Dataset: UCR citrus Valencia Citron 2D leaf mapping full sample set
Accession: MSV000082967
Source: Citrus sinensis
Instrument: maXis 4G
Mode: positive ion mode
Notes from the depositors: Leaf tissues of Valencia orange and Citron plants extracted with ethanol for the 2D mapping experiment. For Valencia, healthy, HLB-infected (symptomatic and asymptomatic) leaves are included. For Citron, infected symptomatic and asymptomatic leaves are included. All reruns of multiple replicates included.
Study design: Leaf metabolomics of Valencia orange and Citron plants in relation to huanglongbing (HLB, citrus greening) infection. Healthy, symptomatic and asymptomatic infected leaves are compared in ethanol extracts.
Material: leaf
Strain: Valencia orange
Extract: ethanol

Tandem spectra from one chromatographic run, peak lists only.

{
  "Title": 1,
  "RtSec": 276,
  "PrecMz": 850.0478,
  "msms": [[154.004, 84], [212.959, 65], [227.926, 109], [232.922, 104], [247.934, 60], [255.972, 79], [276.911, 68], [314.924, 68], [382.200, 71], [421.941, 82], [426.799, 84], [451.958, 82], [468.747, 76], [592.049, 74], [643.407, 71], [670.883, 68], [675.970, 63], [676.974, 120], [725.837, 65], [808.003, 1000], [808.991, 101], [850.057, 114]]
}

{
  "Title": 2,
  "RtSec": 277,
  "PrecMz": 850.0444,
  "msms": [[173.006, 89], [185.947, 97], [216.965, 118], [236.954, 97], [297.902, 84], [299.910, 80], [342.934, 93], [418.896, 76], [439.833, 93], [440.001, 84], [485.173, 135], [543.970, 114], [563.938, 89], [662.923, 101], [711.846, 84], [749.829, 89], [753.026, 105], [790.219, 105], [807.883, 89], [807.999, 1000], [808.099, 97], [809.001, 177]]
}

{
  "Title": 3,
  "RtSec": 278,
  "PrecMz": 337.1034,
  "msms": [[129.063, 53], [152.895, 69], [163.046, 96], [189.090, 86], [197.026, 53], [197.043, 83], [224.956, 63], [227.023, 53], [241.959, 56], [252.000, 53], [270.701, 139], [270.992, 79], [272.049, 73], [276.697, 109], [285.951, 66], [292.931, 129], [295.940, 63], [310.924, 56], [317.166, 109], [319.017, 106], [323.890, 66], [337.104, 1000]]
}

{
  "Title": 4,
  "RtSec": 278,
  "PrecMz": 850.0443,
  "msms": [[177.051, 72], [245.963, 92], [246.923, 75], [317.937, 65], [389.281, 72], [389.358, 86], [391.051, 65], [478.737, 72], [543.761, 79], [566.155, 75], [686.882, 106], [690.250, 75], [695.981, 86], [717.089, 65], [725.736, 79], [734.775, 65], [752.105, 92], [758.950, 72], [807.999, 1000], [809.007, 158], [809.859, 65], [850.040, 178]]
}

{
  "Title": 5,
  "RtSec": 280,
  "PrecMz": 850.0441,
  "msms": [[185.938, 116], [225.927, 153], [230.919, 116], [246.916, 107], [249.941, 98], [270.942, 116], [450.783, 88], [498.919, 88], [583.972, 84], [632.229, 102], [641.129, 126], [647.319, 98], [663.813, 93], [664.296, 107], [672.983, 98], [675.992, 200], [701.056, 121], [737.982, 102], [748.807, 107], [807.997, 1000], [808.066, 140], [809.995, 88]]
}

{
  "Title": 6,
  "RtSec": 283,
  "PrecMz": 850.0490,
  "msms": [[117.072, 71], [163.076, 94], [214.001, 71], [243.939, 86], [254.964, 97], [280.919, 94], [320.916, 82], [362.830, 105], [430.960, 94], [508.870, 71], [523.956, 79], [583.991, 116], [642.645, 101], [663.145, 71], [675.997, 109], [681.953, 142], [706.458, 82], [807.948, 183], [807.999, 1000], [808.966, 97], [809.002, 116], [809.090, 97]]
}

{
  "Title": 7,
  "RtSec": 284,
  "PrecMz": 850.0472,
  "msms": [[122.059, 118], [154.003, 129], [168.042, 84], [246.868, 68], [299.935, 106], [317.945, 80], [319.930, 171], [329.982, 68], [339.936, 156], [340.917, 87], [368.154, 68], [393.876, 122], [417.094, 106], [445.801, 76], [655.970, 68], [693.988, 76], [749.355, 76], [795.299, 110], [807.929, 84], [807.992, 1000], [808.992, 373], [850.058, 293]]
}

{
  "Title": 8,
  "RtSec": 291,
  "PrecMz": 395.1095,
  "msms": [[163.978, 95], [174.870, 78], [177.056, 104], [198.086, 139], [224.090, 100], [251.983, 117], [285.134, 74], [316.029, 117], [365.063, 87], [366.079, 95], [378.728, 69], [380.309, 147], [395.115, 1000]]
}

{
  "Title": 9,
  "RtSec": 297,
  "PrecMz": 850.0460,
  "msms": [[175.985, 127], [227.923, 97], [317.945, 97], [319.931, 118], [339.964, 148], [341.903, 101], [348.970, 93], [373.835, 84], [407.950, 89], [471.963, 160], [545.972, 105], [563.332, 97], [565.980, 105], [589.421, 97], [662.538, 93], [675.988, 105], [695.435, 97], [766.599, 127], [788.044, 84], [808.007, 1000], [809.023, 169], [850.041, 169]]
}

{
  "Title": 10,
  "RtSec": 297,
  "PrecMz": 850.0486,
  "msms": [[129.051, 84], [227.916, 96], [228.910, 117], [248.856, 75], [319.968, 84], [356.433, 105], [463.839, 100], [540.838, 100], [543.959, 138], [576.984, 146], [577.703, 88], [658.736, 92], [669.796, 142], [675.960, 96], [764.926, 88], [765.995, 88], [804.027, 79], [807.432, 92], [808.005, 1000], [808.999, 364], [836.590, 142], [850.048, 239]]
}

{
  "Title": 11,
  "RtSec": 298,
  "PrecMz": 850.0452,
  "msms": [[159.014, 64], [167.031, 69], [258.960, 54], [308.015, 54], [328.914, 87], [328.965, 46], [337.940, 46], [388.988, 62], [441.972, 74], [451.950, 49], [493.177, 49], [607.194, 49], [651.036, 51], [670.773, 51], [675.990, 108], [703.809, 59], [749.180, 62], [800.602, 69], [806.438, 49], [808.001, 1000], [809.002, 105], [850.047, 138]]
}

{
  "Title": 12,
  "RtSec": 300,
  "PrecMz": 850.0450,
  "msms": [[159.920, 63], [207.900, 63], [244.926, 113], [259.021, 100], [295.033, 66], [297.929, 85], [328.988, 103], [431.947, 66], [466.976, 100], [480.954, 66], [566.964, 66], [690.121, 75], [725.195, 78], [733.374, 100], [789.925, 75], [807.011, 81], [808.001, 1000], [808.948, 116], [809.007, 235], [817.875, 75], [829.416, 91], [850.038, 179]]
}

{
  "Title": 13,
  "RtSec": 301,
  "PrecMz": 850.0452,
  "msms": [[167.044, 60], [183.967, 58], [230.928, 106], [244.926, 81], [247.926, 55], [299.925, 76], [319.932, 58], [328.364, 72], [366.405, 53], [430.936, 51], [447.755, 51], [468.773, 60], [543.964, 79], [546.137, 51], [711.723, 55], [756.321, 55], [769.967, 53], [773.255, 79], [807.997, 1000], [808.083, 92], [809.007, 136], [809.707, 67]]
}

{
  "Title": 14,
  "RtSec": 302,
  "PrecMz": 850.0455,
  "msms": [[243.937, 98], [245.937, 223], [279.022, 94], [321.917, 103], [341.207, 94], [359.957, 143], [387.061, 134], [457.076, 103], [460.975, 107], [516.163, 94], [543.981, 147], [564.881, 134], [574.004, 112], [675.975, 237], [676.030, 107], [759.836, 85], [763.916, 85], [801.061, 134], [808.006, 1000], [808.076, 121], [808.992, 205], [850.050, 134]]
}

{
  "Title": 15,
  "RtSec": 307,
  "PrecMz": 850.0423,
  "msms": [[243.939, 69], [246.920, 66], [257.895, 69], [366.874, 108], [371.941, 95], [431.944, 89], [471.953, 121], [498.968, 85], [508.733, 69], [524.037, 75], [539.032, 66], [604.810, 85], [614.995, 72], [673.434, 72], [675.983, 105], [743.430, 82], [778.683, 82], [807.995, 1000], [808.626, 108], [809.009, 148], [821.981, 82], [850.036, 272]]
}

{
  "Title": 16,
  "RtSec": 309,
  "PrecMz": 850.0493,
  "msms": [[161.041, 123], [201.965, 128], [245.932, 222], [269.942, 123], [330.998, 158], [332.882, 118], [366.308, 202], [403.194, 128], [449.948, 133], [521.943, 128], [551.057, 118], [635.676, 113], [655.975, 113], [675.958, 143], [676.992, 153], [729.179, 133], [740.710, 118], [744.662, 133], [789.988, 212], [807.834, 143], [808.001, 1000], [809.033, 172]]
}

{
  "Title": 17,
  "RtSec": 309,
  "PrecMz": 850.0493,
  "msms": [[175.985, 98], [183.101, 79], [236.961, 93], [319.932, 285], [360.131, 122], [388.994, 164], [400.950, 89], [401.956, 84], [456.921, 79], [480.744, 89], [523.965, 150], [564.954, 93], [617.721, 84], [636.794, 103], [638.991, 89], [666.328, 131], [669.673, 98], [676.005, 103], [723.945, 103], [796.021, 164], [808.003, 1000], [809.004, 159]]
}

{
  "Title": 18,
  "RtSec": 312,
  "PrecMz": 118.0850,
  "msms": [[97.988, 162], [98.971, 50], [118.084, 1000]]
}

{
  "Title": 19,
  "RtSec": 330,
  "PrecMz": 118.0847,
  "msms": [[99.052, 70], [118.084, 1000]]
}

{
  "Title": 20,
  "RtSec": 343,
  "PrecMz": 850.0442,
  "msms": [[154.996, 174], [265.995, 144], [272.924, 164], [296.898, 109], [348.005, 114], [348.028, 124], [369.979, 139], [370.981, 109], [470.321, 109], [563.526, 104], [578.631, 104], [579.593, 184], [629.759, 124], [632.998, 124], [676.001, 244], [676.961, 109], [693.995, 104], [709.342, 114], [807.993, 1000], [808.995, 383], [809.837, 109], [850.049, 333]]
}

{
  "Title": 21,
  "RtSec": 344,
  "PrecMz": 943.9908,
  "msms": [[125.024, 69], [193.958, 73], [267.156, 84], [270.039, 69], [349.939, 102], [420.062, 51], [422.913, 98], [474.907, 95], [499.917, 58], [556.591, 58], [558.804, 65], [560.819, 95], [605.760, 58], [754.767, 62], [786.836, 65], [790.270, 73], [808.024, 95], [821.022, 76], [848.105, 58], [863.581, 87], [880.771, 105], [943.992, 1000]]
}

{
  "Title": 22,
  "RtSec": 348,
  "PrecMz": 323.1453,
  "msms": [[163.103, 99], [195.917, 85], [205.978, 112], [237.872, 85], [251.078, 103], [279.917, 94], [282.922, 108], [282.991, 126], [314.878, 90], [323.145, 1000]]
}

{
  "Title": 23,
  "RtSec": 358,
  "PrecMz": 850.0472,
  "msms": [[196.976, 77], [203.990, 81], [227.926, 91], [245.935, 165], [251.866, 91], [322.999, 77], [391.934, 71], [449.947, 67], [458.966, 84], [477.009, 74], [537.939, 74], [586.495, 77], [606.757, 91], [614.944, 84], [616.694, 84], [633.503, 111], [648.310, 74], [693.916, 71], [807.999, 1000], [809.004, 81], [842.043, 71], [850.049, 515]]
}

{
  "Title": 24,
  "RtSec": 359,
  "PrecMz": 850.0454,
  "msms": [[164.963, 103], [166.952, 89], [190.064, 82], [225.928, 74], [227.919, 74], [233.983, 82], [251.083, 138], [299.929, 149], [341.911, 89], [408.999, 96], [432.952, 78], [441.994, 89], [451.962, 103], [495.938, 96], [693.764, 82], [744.669, 152], [763.236, 113], [765.982, 96], [772.464, 124], [808.002, 1000], [808.993, 241], [809.981, 96]]
}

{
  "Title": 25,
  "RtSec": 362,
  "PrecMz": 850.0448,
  "msms": [[153.989, 136], [186.962, 95], [218.896, 112], [218.980, 87], [226.889, 128], [229.941, 95], [244.928, 112], [250.916, 91], [254.974, 91], [257.776, 91], [282.930, 136], [322.926, 107], [340.866, 78], [399.990, 120], [406.056, 87], [411.111, 136], [534.779, 103], [553.681, 103], [564.780, 95], [588.795, 95], [808.001, 1000], [819.672, 120]]
}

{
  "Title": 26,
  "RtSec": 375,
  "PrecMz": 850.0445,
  "msms": [[118.991, 86], [121.074, 71], [171.043, 94], [182.959, 109], [220.916, 109], [250.992, 79], [264.131, 102], [336.412, 83], [397.211, 90], [408.828, 64], [431.944, 86], [478.834, 75], [633.801, 102], [641.935, 71], [652.620, 71], [655.989, 75], [767.058, 68], [792.429, 71], [808.001, 1000], [808.135, 105], [810.935, 75], [840.992, 68]]
}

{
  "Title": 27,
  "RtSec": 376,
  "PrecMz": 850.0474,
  "msms": [[125.029, 134], [133.001, 107], [140.993, 112], [215.968, 112], [237.092, 125], [245.928, 112], [248.919, 170], [249.901, 205], [266.925, 107], [319.923, 138], [339.927, 107], [431.962, 107], [517.362, 147], [523.951, 121], [564.981, 147], [641.302, 107], [672.020, 121], [675.971, 192], [731.534, 125], [807.999, 1000], [809.005, 299], [810.007, 130]]
}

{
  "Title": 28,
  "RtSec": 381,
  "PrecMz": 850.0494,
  "msms": [[202.922, 124], [245.938, 236], [248.924, 107], [291.848, 111], [307.006, 120], [411.946, 76], [444.056, 133], [459.843, 102], [512.857, 116], [523.928, 111], [543.950, 142], [545.760, 89], [610.858, 93], [675.974, 244], [676.483, 84], [692.493, 160], [739.402, 98], [784.159, 80], [807.935, 80], [807.995, 1000], [808.082, 107], [808.992, 191]]
}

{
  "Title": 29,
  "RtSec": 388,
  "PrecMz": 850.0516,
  "msms": [[175.986, 200], [177.057, 119], [209.041, 119], [210.921, 95], [216.949, 129], [221.942, 124], [227.963, 119], [232.923, 138], [299.916, 148], [359.955, 124], [361.933, 105], [391.961, 114], [431.956, 100], [450.514, 105], [471.986, 209], [523.289, 129], [556.591, 138], [559.315, 109], [585.052, 100], [773.936, 148], [807.873, 124], [807.999, 1000]]
}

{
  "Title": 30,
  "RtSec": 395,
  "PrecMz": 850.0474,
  "msms": [[161.029, 111], [163.939, 115], [212.913, 79], [229.028, 91], [245.937, 138], [246.924, 103], [277.882, 123], [297.933, 75], [328.971, 107], [346.985, 83], [365.893, 123], [411.929, 79], [552.013, 79], [605.193, 79], [697.011, 107], [704.844, 79], [747.811, 103], [786.998, 79], [808.001, 1000], [809.002, 103], [810.687, 83], [818.955, 99]]
}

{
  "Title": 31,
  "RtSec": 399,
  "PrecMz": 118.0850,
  "msms": [[76.927, 119], [111.936, 102], [118.084, 1000]]
}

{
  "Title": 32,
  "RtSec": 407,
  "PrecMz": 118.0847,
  "msms": [[118.085, 1000]]
}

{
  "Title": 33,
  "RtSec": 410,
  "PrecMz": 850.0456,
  "msms": [[198.906, 57], [245.922, 104], [246.924, 88], [248.922, 98], [319.909, 67], [380.840, 81], [411.943, 64], [419.423, 108], [441.985, 71], [464.018, 81], [513.182, 88], [563.981, 61], [580.329, 84], [629.769, 61], [630.493, 77], [655.984, 81], [675.973, 151], [769.477, 84], [787.058, 64], [807.891, 98], [808.008, 1000], [850.039, 158]]
}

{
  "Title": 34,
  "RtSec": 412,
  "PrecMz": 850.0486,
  "msms": [[117.070, 111], [152.990, 141], [219.062, 111], [223.000, 106], [236.959, 167], [239.056, 126], [245.932, 278], [246.915, 96], [248.922, 207], [277.207, 96], [284.868, 96], [297.919, 116], [336.926, 136], [345.879, 106], [377.968, 111], [543.923, 106], [575.363, 116], [695.979, 116], [808.012, 1000], [809.004, 399], [810.027, 162], [850.052, 258]]
}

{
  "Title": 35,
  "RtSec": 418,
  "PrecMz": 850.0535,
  "msms": [[96.922, 85], [165.088, 64], [203.999, 100], [225.928, 97], [226.941, 82], [232.917, 76], [235.074, 79], [299.936, 97], [300.865, 79], [444.085, 103], [479.814, 79], [536.219, 67], [559.188, 70], [564.001, 82], [691.834, 67], [734.920, 67], [762.827, 85], [767.890, 70], [770.953, 97], [780.754, 67], [807.998, 1000], [809.003, 179]]
}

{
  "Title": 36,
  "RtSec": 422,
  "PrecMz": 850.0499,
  "msms": [[200.930, 147], [230.900, 124], [245.932, 157], [254.060, 111], [299.917, 97], [337.987, 101], [351.985, 134], [399.033, 106], [426.965, 111], [453.010, 111], [545.934, 97], [552.827, 97], [563.964, 138], [583.233, 101], [609.120, 120], [627.862, 152], [655.952, 124], [660.300, 120], [710.590, 97], [807.999, 1000], [810.451, 97], [850.038, 101]]
}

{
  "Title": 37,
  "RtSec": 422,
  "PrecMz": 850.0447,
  "msms": [[109.106, 171], [222.038, 98], [226.971, 90], [243.933, 94], [259.969, 90], [317.955, 154], [332.957, 103], [341.896, 90], [452.946, 107], [479.095, 103], [487.101, 94], [610.351, 98], [654.673, 115], [661.623, 103], [693.983, 150], [727.133, 107], [755.049, 103], [755.113, 107], [771.568, 120], [807.995, 1000], [809.000, 141], [850.040, 483]]
}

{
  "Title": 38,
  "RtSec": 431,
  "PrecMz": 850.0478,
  "msms": [[179.050, 84], [193.124, 84], [245.936, 169], [262.225, 80], [269.935, 89], [303.911, 97], [320.977, 80], [332.976, 93], [336.956, 89], [501.471, 143], [521.909, 118], [543.968, 80], [563.982, 143], [579.991, 89], [619.269, 97], [656.976, 101], [671.834, 80], [733.773, 127], [807.993, 1000], [810.933, 93], [826.122, 93], [850.047, 439]]
}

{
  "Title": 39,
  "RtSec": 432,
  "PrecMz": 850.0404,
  "msms": [[165.943, 90], [181.075, 83], [244.942, 86], [272.917, 75], [298.859, 86], [299.933, 79], [337.898, 154], [359.953, 90], [391.924, 113], [432.939, 75], [543.959, 135], [544.963, 75], [655.981, 94], [657.852, 83], [678.985, 79], [707.022, 83], [751.792, 75], [778.300, 90], [799.079, 83], [808.002, 1000], [808.105, 86], [810.038, 75]]
}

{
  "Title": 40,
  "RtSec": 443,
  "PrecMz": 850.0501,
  "msms": [[201.021, 63], [220.965, 61], [245.949, 63], [246.923, 66], [248.917, 69], [292.194, 66], [342.964, 78], [350.017, 66], [386.908, 81], [408.961, 89], [450.381, 95], [471.942, 63], [545.891, 69], [583.951, 69], [583.995, 66], [590.251, 72], [653.733, 75], [808.002, 1000], [808.993, 84], [809.039, 98], [810.012, 118], [850.045, 205]]
}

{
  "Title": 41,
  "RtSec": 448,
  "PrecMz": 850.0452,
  "msms": [[113.096, 79], [164.951, 109], [176.988, 70], [205.013, 114], [217.968, 67], [228.922, 106], [245.948, 79], [275.856, 67], [289.938, 73], [343.986, 100], [354.920, 109], [365.200, 82], [399.014, 120], [536.294, 91], [638.668, 94], [650.074, 73], [716.890, 88], [807.607, 79], [807.780, 70], [807.996, 1000], [808.062, 91], [809.025, 97]]
}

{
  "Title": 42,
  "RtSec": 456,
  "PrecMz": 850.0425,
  "msms": [[217.960, 92], [246.921, 88], [266.920, 96], [272.004, 133], [297.962, 83], [319.935, 83], [319.972, 83], [403.081, 104], [434.948, 79], [505.105, 83], [543.956, 262], [608.171, 133], [637.302, 79], [668.984, 83], [679.190, 83], [735.208, 121], [807.897, 183], [808.001, 1000], [808.982, 200], [809.990, 150], [829.358, 92], [850.055, 225]]
}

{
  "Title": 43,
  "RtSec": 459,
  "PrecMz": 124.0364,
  "msms": [[99.943, 108], [113.963, 235], [124.035, 1000]]
}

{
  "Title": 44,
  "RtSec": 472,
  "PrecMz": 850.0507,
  "msms": [[155.105, 100], [175.980, 136], [183.954, 116], [212.914, 80], [225.922, 104], [250.922, 128], [257.944, 116], [307.025, 88], [311.986, 84], [337.953, 80], [365.171, 132], [402.930, 76], [431.944, 80], [467.965, 84], [548.948, 76], [561.848, 76], [583.760, 76], [650.139, 104], [691.587, 116], [733.940, 148], [808.004, 1000], [809.023, 120]]
}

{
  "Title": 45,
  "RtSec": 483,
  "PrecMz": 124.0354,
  "msms": [[100.938, 1000], [113.967, 950]]
}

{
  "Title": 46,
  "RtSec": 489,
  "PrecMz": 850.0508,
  "msms": [[175.991, 121], [219.134, 103], [235.132, 99], [258.916, 90], [269.158, 99], [304.865, 108], [320.910, 103], [327.979, 81], [358.933, 121], [399.856, 90], [412.925, 161], [440.978, 85], [471.959, 90], [543.945, 135], [545.870, 85], [563.967, 161], [645.965, 90], [744.027, 126], [766.944, 90], [771.423, 85], [808.004, 1000], [808.978, 130]]
}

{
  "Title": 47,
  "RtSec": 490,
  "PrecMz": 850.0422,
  "msms": [[122.937, 70], [160.008, 70], [229.908, 63], [245.936, 70], [266.929, 99], [299.931, 56], [323.931, 120], [339.937, 81], [382.807, 88], [434.374, 95], [482.789, 60], [541.708, 77], [657.015, 63], [658.211, 74], [675.985, 88], [714.369, 67], [753.488, 74], [760.439, 67], [808.007, 1000], [809.007, 81], [813.384, 63], [850.041, 113]]
}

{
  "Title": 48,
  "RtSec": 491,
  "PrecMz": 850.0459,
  "msms": [[178.994, 67], [198.880, 73], [234.950, 76], [244.098, 73], [247.934, 73], [299.941, 140], [300.919, 92], [335.943, 73], [366.273, 67], [456.519, 83], [480.999, 80], [524.397, 80], [613.393, 67], [662.733, 80], [675.996, 115], [689.418, 70], [734.399, 67], [774.335, 86], [808.003, 1000], [809.021, 115], [809.960, 70], [846.484, 124]]
}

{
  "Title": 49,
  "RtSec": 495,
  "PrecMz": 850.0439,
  "msms": [[104.065, 100], [139.988, 88], [195.998, 80], [225.002, 96], [226.907, 100], [245.940, 96], [247.926, 84], [250.030, 88], [260.920, 84], [353.952, 80], [357.027, 96], [369.654, 111], [451.956, 146], [543.953, 84], [551.493, 96], [555.753, 100], [589.874, 130], [605.182, 80], [727.865, 96], [808.003, 1000], [809.014, 249], [846.494, 142]]
}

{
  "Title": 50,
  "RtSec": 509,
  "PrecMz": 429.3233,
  "msms": [[121.101, 725], [341.284, 525], [358.280, 500], [377.465, 1000]]
}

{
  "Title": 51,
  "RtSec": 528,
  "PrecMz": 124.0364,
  "msms": [[123.088, 114], [123.962, 220], [124.039, 246], [124.087, 1000]]
}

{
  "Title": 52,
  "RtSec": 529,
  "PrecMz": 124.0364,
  "msms": [[110.933, 100], [113.960, 208], [124.035, 1000]]
}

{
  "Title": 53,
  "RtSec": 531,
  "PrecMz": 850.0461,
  "msms": [[94.064, 96], [198.947, 100], [207.950, 129], [245.937, 120], [246.917, 100], [254.965, 92], [266.885, 84], [313.286, 100], [344.992, 100], [349.006, 120], [349.712, 84], [443.320, 104], [451.947, 189], [486.570, 96], [520.959, 141], [523.952, 88], [655.974, 92], [676.001, 245], [807.909, 100], [807.999, 1000], [809.008, 257], [850.037, 169]]
}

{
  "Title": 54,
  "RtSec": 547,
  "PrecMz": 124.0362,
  "msms": [[113.961, 151], [124.036, 1000]]
}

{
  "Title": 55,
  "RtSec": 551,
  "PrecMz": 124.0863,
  "msms": [[82.923, 68], [107.058, 179], [124.084, 1000]]
}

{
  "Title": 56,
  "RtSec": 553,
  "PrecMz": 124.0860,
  "msms": [[123.046, 70], [123.089, 118], [123.889, 74], [123.966, 181], [124.036, 395], [124.086, 1000], [124.168, 59]]
}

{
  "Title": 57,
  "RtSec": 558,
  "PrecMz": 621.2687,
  "msms": [[273.103, 58], [382.171, 56], [391.195, 65], [402.147, 79], [404.184, 63], [414.156, 56], [417.166, 54], [431.194, 54], [445.199, 58], [446.213, 150], [460.197, 98], [475.227, 56], [503.235, 71], [519.245, 175], [530.983, 54], [547.230, 104], [549.255, 150], [572.512, 56], [588.239, 54], [593.280, 213], [616.898, 79], [621.274, 1000]]
}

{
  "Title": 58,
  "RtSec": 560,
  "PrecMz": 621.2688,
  "msms": [[99.039, 52], [184.999, 33], [191.146, 45], [206.115, 50], [222.962, 35], [224.139, 61], [233.131, 52], [329.175, 33], [345.918, 38], [352.152, 35], [358.136, 42], [431.183, 82], [448.223, 52], [506.239, 35], [521.254, 95], [547.243, 52], [573.213, 40], [593.278, 49], [594.299, 52], [597.984, 50], [619.167, 35], [621.271, 1000]]
}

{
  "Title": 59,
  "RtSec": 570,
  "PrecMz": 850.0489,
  "msms": [[175.978, 121], [186.983, 96], [197.124, 101], [207.918, 121], [234.967, 136], [245.934, 91], [285.861, 81], [349.086, 131], [401.159, 192], [423.234, 96], [424.204, 86], [540.105, 96], [552.017, 121], [646.200, 126], [655.968, 207], [675.934, 106], [693.963, 212], [752.411, 106], [808.001, 1000], [808.967, 86], [847.530, 86], [850.059, 167]]
}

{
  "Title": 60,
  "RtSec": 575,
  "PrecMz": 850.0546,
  "msms": [[183.956, 109], [184.990, 93], [195.969, 77], [213.096, 93], [240.976, 89], [241.954, 130], [245.930, 89], [264.043, 142], [278.028, 101], [377.208, 89], [457.727, 105], [498.764, 93], [564.971, 77], [583.667, 81], [593.858, 101], [599.371, 93], [675.990, 81], [681.018, 97], [800.200, 97], [808.008, 1000], [809.011, 202], [850.048, 312]]
}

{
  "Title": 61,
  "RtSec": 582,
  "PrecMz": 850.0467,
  "msms": [[146.974, 113], [181.088, 98], [246.897, 87], [304.971, 87], [329.097, 79], [331.107, 68], [340.915, 76], [431.944, 94], [485.783, 91], [571.986, 91], [597.181, 68], [602.227, 72], [607.917, 68], [675.973, 68], [684.978, 72], [687.887, 79], [693.994, 162], [755.802, 76], [808.006, 1000], [808.971, 147], [809.036, 91], [850.036, 177]]
}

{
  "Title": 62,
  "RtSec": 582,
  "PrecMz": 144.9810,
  "msms": [[85.033, 172], [121.966, 1000], [122.992, 69], [123.964, 213], [131.961, 480], [144.979, 774]]
}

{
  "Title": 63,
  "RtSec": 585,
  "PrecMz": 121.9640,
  "msms": [[93.959, 81], [98.943, 119], [108.943, 152], [121.966, 1000]]
}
